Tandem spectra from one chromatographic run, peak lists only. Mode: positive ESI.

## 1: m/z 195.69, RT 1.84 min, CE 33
above 50% of base peak: 163.87
10-50%: 163.08
below 10%: 177.08,178.00,178.88,181.78

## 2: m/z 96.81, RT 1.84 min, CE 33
above 50% of base peak: 96.90
below 10%: 54.94,68.95

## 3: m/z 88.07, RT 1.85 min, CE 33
above 50% of base peak: 87.95
below 10%: 70.93

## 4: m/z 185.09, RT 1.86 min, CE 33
above 50% of base peak: 133.98
10-50%: 166.99,168.06
below 10%: 110.06,139.05,166.02

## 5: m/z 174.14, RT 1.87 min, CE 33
above 50% of base peak: 127.01,128.05
below 10%: 126.01,155.98,156.97

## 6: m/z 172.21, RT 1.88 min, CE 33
above 50% of base peak: 125.96,126.95
10-50%: 125.01
below 10%: 124.02,154.10,155.09,156.12

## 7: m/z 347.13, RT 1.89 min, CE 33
above 50% of base peak: 172.98,174.05
below 10%: 127.04,128.11,172.04,175.10

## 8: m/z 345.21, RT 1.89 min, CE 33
above 50% of base peak: 172.18,173.11,174.11
10-50%: 171.13
below 10%: 126.02,126.98,128.19

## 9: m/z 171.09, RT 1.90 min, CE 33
above 50% of base peak: 125.09,126.09
10-50%: 124.10
below 10%: 152.96,154.05,155.12

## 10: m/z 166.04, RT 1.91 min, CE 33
above 50% of base peak: 119.89
below 10%: 148.93

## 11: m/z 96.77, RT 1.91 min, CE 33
above 50% of base peak: 95.86,96.99

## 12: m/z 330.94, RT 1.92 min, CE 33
above 50% of base peak: 165.91
10-50%: 120.06

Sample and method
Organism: Nicotiana tabacum
Sample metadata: strain: White Burley; method: LC-MS positive ion mode, Thermo LTQ; material: leaf
Data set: M-CMV infected Nicotiana tabacum
